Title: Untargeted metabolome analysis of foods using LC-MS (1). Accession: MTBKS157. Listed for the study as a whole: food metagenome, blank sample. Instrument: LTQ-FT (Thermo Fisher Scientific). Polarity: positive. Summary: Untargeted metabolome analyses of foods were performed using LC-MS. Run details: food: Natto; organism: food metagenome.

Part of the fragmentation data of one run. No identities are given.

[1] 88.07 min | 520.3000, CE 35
# mass/charge,norm. int.
184.0340,14
502.4664,100

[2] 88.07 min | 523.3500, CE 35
# mass/charge,norm. int.
184.0802,11
185.0489,5
186.1227,3
502.3128,3
504.3904,100
505.4672,54

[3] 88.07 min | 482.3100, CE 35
# mass/charge,norm. int.
184.0945,9
339.3267,7
420.9038,4
463.4662,19
464.3491,100

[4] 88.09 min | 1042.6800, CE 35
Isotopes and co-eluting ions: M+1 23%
# mass/charge,norm. int.
502.5301,31
504.4868,20
505.4668,8
520.4776,48
521.4277,100
522.4478,74
523.4495,13
535.5360,7
536.3744,5
607.0970,2
623.8690,10
624.5567,6
626.5018,4
667.5127,3
719.4515,15
933.4429,3
978.7197,7
1024.5586,17

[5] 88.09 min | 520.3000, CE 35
# mass/charge,norm. int.
184.0112,14
502.4570,100

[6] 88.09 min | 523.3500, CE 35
# mass/charge,norm. int.
184.0702,14
185.0093,6
186.1004,6
502.4155,2
503.3995,7
504.4077,87
505.4107,100

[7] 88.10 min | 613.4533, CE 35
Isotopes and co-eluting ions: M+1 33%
# mass/charge,norm. int.
245.1758,22
284.2241,13
311.3444,4
321.2100,3
370.1316,12
399.2425,34
426.3389,68
427.3682,85
483.2689,100
569.6318,11
594.9061,2
596.3296,39
597.3254,11

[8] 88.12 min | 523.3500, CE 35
# mass/charge,norm. int.
184.1024,14
185.0447,6
186.1197,5
502.7400,5
503.8231,9
504.4578,100
505.4006,71

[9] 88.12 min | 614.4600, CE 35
# mass/charge,norm. int.
245.1317,19
370.2877,37
398.2953,9
399.1672,8
416.1128,10
426.2257,52
427.4012,100
432.2973,5
443.4659,5
444.4122,7
462.3413,5
481.9264,6
483.2297,85
501.5497,9
504.9346,6
515.4370,8
525.5483,5
537.5034,5
552.4368,6
578.3433,8
584.1395,9
596.3126,56

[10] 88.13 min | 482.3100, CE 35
# mass/charge,norm. int.
184.1316,9
340.3109,10
341.4095,28
421.1656,4
462.2094,3
463.2680,20
464.3622,100

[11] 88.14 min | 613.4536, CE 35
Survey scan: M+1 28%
# mass/charge,norm. int.
245.2616,18
322.9085,2
337.4160,4
342.1131,4
370.2809,32
398.6769,5
426.1355,40
427.2994,100
437.2527,4
444.1782,36
465.2248,2
483.2368,76
517.3821,6
519.6573,5
564.6468,15
595.8885,14
596.5555,3
597.3450,6

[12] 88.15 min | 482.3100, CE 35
# mass/charge,norm. int.
184.1227,5
339.3142,8
341.3417,26
421.2437,3
462.5053,4
463.4854,20
464.3456,100

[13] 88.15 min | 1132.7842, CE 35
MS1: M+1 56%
# mass/charge,norm. int.
580.6813,11
752.9241,100
907.0574,14
996.5569,33
1068.7375,74

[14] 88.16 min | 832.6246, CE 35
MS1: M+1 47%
# mass/charge,norm. int.
416.3187,3
419.2960,8
422.8787,4
478.7889,4
496.4179,100
520.3423,2
577.2541,2
600.5429,3
680.4968,2
773.5575,2
814.5737,6

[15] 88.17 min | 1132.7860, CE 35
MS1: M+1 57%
# mass/charge,norm. int.
366.0897,52
389.0393,20
753.2132,20
804.8883,98
826.3192,88
830.2645,95
940.8970,100

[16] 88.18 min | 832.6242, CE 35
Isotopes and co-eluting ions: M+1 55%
# mass/charge,norm. int.
337.3316,3
419.3712,13
496.3984,100
814.7687,2

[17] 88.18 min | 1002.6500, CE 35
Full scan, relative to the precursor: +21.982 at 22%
# mass/charge,norm. int.
464.2953,50
482.6940,50
483.3913,100
497.4619,5
502.3752,14
503.6763,6
520.5388,54
521.4290,37
532.6949,8
623.4891,36
691.2421,10
711.7751,7
740.4637,15
833.5009,7
902.1866,24
928.6542,9
984.8508,5

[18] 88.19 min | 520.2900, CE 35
# mass/charge,norm. int.
184.0079,15
502.4878,100

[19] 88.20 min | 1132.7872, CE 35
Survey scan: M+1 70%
# mass/charge,norm. int.
754.0540,41
870.9316,43
991.4525,37
1096.3322,100

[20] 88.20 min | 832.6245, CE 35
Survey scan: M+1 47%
# mass/charge,norm. int.
419.4344,10
496.4589,100

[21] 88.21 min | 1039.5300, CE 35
# mass/charge,norm. int.
502.4778,37
520.4067,100
534.4850,6
623.3384,10
980.7330,2

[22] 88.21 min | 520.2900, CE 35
# mass/charge,norm. int.
184.1125,15
502.4468,100

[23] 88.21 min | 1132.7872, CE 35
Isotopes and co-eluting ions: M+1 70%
# mass/charge,norm. int.
515.3873,100
536.5532,24
563.2498,42
613.6448,54
934.7487,86
1116.0563,58

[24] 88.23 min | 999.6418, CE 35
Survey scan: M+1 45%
# mass/charge,norm. int.
276.8129,14
681.4530,74
836.0630,64
877.3370,21
981.9160,100

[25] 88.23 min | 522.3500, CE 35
# mass/charge,norm. int.
184.0043,13
185.0221,3
503.4091,100
504.5353,21

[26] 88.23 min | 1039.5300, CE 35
# mass/charge,norm. int.
502.5391,38
520.3751,100
534.5111,7
623.4854,10

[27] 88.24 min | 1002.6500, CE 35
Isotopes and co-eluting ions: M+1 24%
# mass/charge,norm. int.
278.2878,39
328.3803,14
438.8193,34
465.2364,61
482.5895,73
483.6702,87
503.0437,71
520.3480,86
521.4086,88
534.2446,23
730.1830,58
820.9780,9
861.4392,100
886.7310,13
966.9248,46
984.7776,73

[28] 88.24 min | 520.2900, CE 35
# mass/charge,norm. int.
184.0114,13
502.4778,100

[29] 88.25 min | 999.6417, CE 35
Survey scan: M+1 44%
# mass/charge,norm. int.
401.0281,53
603.1697,22
641.5262,77
938.6653,47
972.0298,100

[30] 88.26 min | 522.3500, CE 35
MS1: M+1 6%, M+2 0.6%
# mass/charge,norm. int.
184.0048,15
185.0339,5
503.4215,100
504.5359,36

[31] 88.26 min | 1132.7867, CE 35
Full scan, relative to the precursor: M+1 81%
# mass/charge,norm. int.
472.9993,14
485.4717,20
1113.3660,100
1115.8231,44

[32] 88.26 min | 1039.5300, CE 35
# mass/charge,norm. int.
502.5043,33
520.3691,100
534.4564,7
623.3296,11
980.4338,2

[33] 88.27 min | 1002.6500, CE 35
# mass/charge,norm. int.
320.7386,23
421.1722,7
436.0996,12
464.4116,4
482.4835,59
483.4329,45
496.2520,10
500.4251,5
503.5215,24
520.5825,70
521.5291,100
567.4565,12
585.6270,13
591.0188,20
623.2977,18
624.3702,8
739.0429,21
826.5535,7
840.6033,19
871.4100,7
914.6907,25
943.5780,17

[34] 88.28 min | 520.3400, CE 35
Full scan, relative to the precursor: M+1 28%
# mass/charge,norm. int.
184.0662,14
502.4591,100

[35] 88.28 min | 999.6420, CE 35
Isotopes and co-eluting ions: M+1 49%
# mass/charge,norm. int.
388.9291,97
520.6748,75
722.7349,91
735.3730,100

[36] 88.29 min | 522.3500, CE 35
# mass/charge,norm. int.
183.9701,18
185.0810,8
186.0249,3
503.3939,80
504.5345,100

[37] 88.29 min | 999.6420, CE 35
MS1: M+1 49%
# mass/charge,norm. int.
587.9827,88
603.6274,50
667.5906,65
672.8595,66
681.5731,63
838.7526,50
893.8931,78
982.9008,100

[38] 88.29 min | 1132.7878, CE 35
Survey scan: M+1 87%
# mass/charge,norm. int.
574.0524,36
721.6982,100
818.4542,51
1097.6425,36
1115.8674,19

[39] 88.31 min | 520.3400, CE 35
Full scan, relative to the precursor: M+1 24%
# mass/charge,norm. int.
184.0133,12
502.4289,100

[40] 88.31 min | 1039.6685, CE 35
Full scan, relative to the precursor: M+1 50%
# mass/charge,norm. int.
502.4310,29
503.4534,9
520.3674,100
521.4245,24
534.4349,8
623.3615,10
624.3806,3

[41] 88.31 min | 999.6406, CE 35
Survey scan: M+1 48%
# mass/charge,norm. int.
938.7101,100

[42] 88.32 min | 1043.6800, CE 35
# mass/charge,norm. int.
502.5370,14
503.4782,40
504.4900,37
505.3895,17
520.3821,39
521.4247,74
522.3652,100
523.4044,57
524.4745,20
535.4161,3
536.4714,5
624.2643,10
625.2303,13
626.3831,11
666.2673,5
719.6174,6
720.4990,7
824.7876,4
933.5134,6
983.7703,4
984.5452,3
1025.5425,3

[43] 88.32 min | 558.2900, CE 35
# mass/charge,norm. int.
263.1871,57
274.0637,49
302.2328,11
411.3286,20
443.2051,72
447.0786,6
499.2344,100
515.5096,10
519.5794,34
531.2944,25
539.4810,53
540.5458,10
549.0947,15

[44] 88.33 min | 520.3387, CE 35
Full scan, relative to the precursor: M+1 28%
# mass/charge,norm. int.
183.9821,15
502.3984,100

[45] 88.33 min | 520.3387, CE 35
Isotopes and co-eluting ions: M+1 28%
# mass/charge,norm. int.
183.9954,17
502.4279,100
503.4103,33

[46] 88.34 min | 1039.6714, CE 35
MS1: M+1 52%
# mass/charge,norm. int.
502.3858,34
503.4758,7
520.3757,100
521.4459,25
534.4582,7
623.3231,12
624.4280,3

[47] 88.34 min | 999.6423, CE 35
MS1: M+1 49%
# mass/charge,norm. int.
520.3770,30
655.4432,100
758.4424,35
784.8507,59

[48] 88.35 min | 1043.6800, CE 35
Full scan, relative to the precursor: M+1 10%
# mass/charge,norm. int.
369.9399,9
478.3061,4
502.2836,9
503.6738,28
504.5110,26
505.4145,30
506.5997,21
520.4434,19
521.6716,60
522.4761,100
523.4171,72
524.3743,25
535.4669,8
602.2438,6
603.5063,6
624.4592,5
625.4293,6
626.0879,16
720.6826,7
829.6680,5
886.9330,10
961.6182,8

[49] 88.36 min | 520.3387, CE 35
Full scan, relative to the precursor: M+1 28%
# mass/charge,norm. int.
184.0658,18
502.4493,100
503.4334,39

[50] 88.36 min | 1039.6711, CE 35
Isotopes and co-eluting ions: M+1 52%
# mass/charge,norm. int.
502.4275,39
503.4684,7
520.3773,100
521.4417,26
534.4005,7
535.4446,3
623.3259,12
624.3288,3

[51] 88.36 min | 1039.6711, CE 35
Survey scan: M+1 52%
# mass/charge,norm. int.
502.4100,28
503.4438,29
504.5580,4
520.3963,97
521.4092,100
522.4098,10
534.3895,6
535.4546,6
623.2844,10
624.3068,14
625.3511,2
981.5917,2
1022.3586,2

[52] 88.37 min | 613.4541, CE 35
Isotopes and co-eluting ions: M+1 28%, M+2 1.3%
# mass/charge,norm. int.
398.4329,2
426.3032,100
442.5425,2
443.3849,9
594.6495,3
595.4155,2

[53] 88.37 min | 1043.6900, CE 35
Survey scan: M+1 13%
# mass/charge,norm. int.
410.8503,7
446.4151,5
502.5015,9
503.5224,32
504.5836,25
505.6862,26
506.2889,14
520.4022,30
521.3868,69
522.3877,100
523.4681,81
524.4839,18
534.1908,6
535.6362,8
624.3354,15
625.2587,7
626.4463,13
683.3779,4
720.4438,9
854.6984,6
911.1517,6
979.6898,7

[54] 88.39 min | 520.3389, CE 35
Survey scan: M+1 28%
# mass/charge,norm. int.
184.0898,17
502.4495,100
503.4442,40

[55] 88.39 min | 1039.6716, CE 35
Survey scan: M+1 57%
# mass/charge,norm. int.
502.4630,30
503.4495,29
504.4763,4
520.4019,98
521.4019,100
522.4128,9
534.6440,5
535.5514,5
623.3393,10
624.4585,12
981.6807,4

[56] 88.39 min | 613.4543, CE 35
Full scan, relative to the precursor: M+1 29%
# mass/charge,norm. int.
398.2316,8
426.2230,100
443.3239,9
594.8155,3

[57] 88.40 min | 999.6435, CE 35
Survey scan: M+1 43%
# mass/charge,norm. int.
275.3233,4
309.3640,8
464.4405,7
482.3623,54
496.2867,8
496.9146,5
502.3029,60
520.4930,100
534.4009,19
836.7157,4
942.3862,15

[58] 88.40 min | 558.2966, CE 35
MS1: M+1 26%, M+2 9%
# mass/charge,norm. int.
271.0782,13
279.0324,13
287.2039,15
291.1978,21
413.8507,23
454.1913,23
499.1641,100
519.2049,12
539.6032,24

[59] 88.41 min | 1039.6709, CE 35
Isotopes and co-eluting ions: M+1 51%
# mass/charge,norm. int.
502.4019,30
520.3749,100
534.4805,6
623.3817,9

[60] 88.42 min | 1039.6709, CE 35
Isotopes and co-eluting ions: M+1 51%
# mass/charge,norm. int.
502.5251,28
503.4587,29
504.5070,8
520.3994,82
521.3674,100
522.4767,28
534.4432,5
535.5600,4
623.4056,9
624.4167,9
625.3794,3
982.4099,4

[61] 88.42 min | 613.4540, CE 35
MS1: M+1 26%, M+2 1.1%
# mass/charge,norm. int.
398.3700,7
426.2013,100
443.2717,7

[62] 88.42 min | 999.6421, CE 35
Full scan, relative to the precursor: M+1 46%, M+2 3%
# mass/charge,norm. int.
358.2782,7
464.4308,49
482.4989,100
502.4128,75
520.5298,58
534.4569,57
585.5447,21
623.1846,34
625.9780,18
775.6957,11
838.5195,8
889.4104,7
948.0280,15
983.8510,41

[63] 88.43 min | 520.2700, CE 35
# mass/charge,norm. int.
184.0764,12
502.4349,100
